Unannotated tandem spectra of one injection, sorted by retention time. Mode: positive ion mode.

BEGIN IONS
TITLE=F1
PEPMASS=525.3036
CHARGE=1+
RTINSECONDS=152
84.081 20
86.097 21
111.080 43
140.068 21
196.135 25
209.118 17
501.654 19
525.303 999
END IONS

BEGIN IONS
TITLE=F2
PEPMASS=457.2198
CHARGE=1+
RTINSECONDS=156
58.961 128
67.055 64
79.055 82
397.389 80
426.138 63
457.218 999
END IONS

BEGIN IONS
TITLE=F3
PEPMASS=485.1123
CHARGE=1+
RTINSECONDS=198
336.770 5
466.067 6
485.112 999
END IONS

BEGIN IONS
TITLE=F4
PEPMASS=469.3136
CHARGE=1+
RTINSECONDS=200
57.070 50
69.071 47
71.086 38
83.086 64
213.808 36
347.083 31
434.851 36
440.237 36
469.311 999
END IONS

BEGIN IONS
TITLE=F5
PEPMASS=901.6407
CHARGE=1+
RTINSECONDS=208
67.055 42
69.070 50
81.070 81
95.086 65
103.896 33
107.086 41
249.290 33
603.526 41
901.639 999
END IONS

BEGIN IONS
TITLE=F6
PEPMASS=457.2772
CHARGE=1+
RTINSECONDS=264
64.978 71
89.060 57
95.086 51
119.086 56
178.805 52
279.030 52
457.274 999
END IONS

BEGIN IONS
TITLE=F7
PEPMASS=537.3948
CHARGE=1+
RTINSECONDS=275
57.071 45
281.292 196
282.278 737
283.282 67
299.306 223
371.161 36
537.399 999
END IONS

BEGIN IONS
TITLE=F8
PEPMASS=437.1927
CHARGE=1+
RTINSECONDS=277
57.071 87
64.978 44
67.055 52
89.060 71
184.998 43
198.063 43
239.146 49
338.156 48
371.159 52
437.191 999
END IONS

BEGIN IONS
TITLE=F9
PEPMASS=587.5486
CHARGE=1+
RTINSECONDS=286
72.889 18
109.100 18
124.058 16
587.547 999
END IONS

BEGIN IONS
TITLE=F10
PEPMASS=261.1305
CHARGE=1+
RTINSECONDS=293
56.050 20
57.071 29
58.066 36
70.066 24
112.087 24
136.087 22
149.023 37
151.097 20
259.148 24
261.130 999
END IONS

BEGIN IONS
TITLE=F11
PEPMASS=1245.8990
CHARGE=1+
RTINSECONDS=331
90.977 80
158.964 46
184.889 26
226.952 81
524.067 14
633.048 14
643.395 13
664.716 13
1177.745 18
1245.896 999
END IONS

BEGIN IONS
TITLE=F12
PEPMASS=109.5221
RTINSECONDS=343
72.938 41
77.999 181
78.999 43
86.007 59
87.004 999
88.005 833
96.010 163
97.010 487
END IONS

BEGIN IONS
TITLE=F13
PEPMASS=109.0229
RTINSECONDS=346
72.938 40
77.999 129
86.007 46
87.004 999
88.005 278
96.010 107
97.010 189
END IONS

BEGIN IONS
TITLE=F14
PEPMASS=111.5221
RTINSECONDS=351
77.999 124
87.004 999
88.005 378
89.002 164
96.010 153
97.010 239
98.007 69
110.020 44
END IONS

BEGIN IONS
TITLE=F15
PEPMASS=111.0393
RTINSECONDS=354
77.999 130
87.004 999
88.005 294
89.002 114
96.010 121
97.010 169
98.008 54
END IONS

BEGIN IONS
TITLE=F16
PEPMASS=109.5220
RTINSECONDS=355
77.999 136
86.007 66
87.004 999
88.005 232
96.010 109
97.010 119
END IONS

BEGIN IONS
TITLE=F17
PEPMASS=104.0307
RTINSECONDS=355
56.965 999
60.958 63
70.013 155
79.018 462
88.023 234
END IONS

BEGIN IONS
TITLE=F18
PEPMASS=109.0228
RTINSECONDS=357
77.999 131
86.007 65
87.004 999
88.004 65
96.010 123
END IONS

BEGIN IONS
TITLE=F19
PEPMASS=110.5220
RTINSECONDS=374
77.999 116
86.007 60
87.004 999
88.004 101
96.010 127
97.010 56
END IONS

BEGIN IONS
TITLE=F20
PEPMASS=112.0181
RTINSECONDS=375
70.029 62
72.938 232
77.999 124
87.004 999
88.004 340
89.002 125
90.948 48
96.009 111
97.010 128
98.007 56
END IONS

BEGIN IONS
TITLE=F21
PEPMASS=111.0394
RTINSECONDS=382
77.999 111
87.004 999
88.005 169
89.002 71
96.009 141
97.010 88
98.007 46
END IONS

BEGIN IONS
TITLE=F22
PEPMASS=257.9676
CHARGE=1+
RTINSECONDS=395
57.071 105
69.071 42
84.960 74
140.068 108
234.951 999
235.950 124
236.948 61
252.961 64
256.263 240
257.967 123
END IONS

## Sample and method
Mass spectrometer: Q Exactive Plus
Study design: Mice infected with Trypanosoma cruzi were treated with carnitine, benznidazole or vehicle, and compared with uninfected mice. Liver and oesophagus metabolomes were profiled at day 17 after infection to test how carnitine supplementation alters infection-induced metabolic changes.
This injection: method: C8 column, positive mode, Q Exactive Plus; run type: pooled QC
Data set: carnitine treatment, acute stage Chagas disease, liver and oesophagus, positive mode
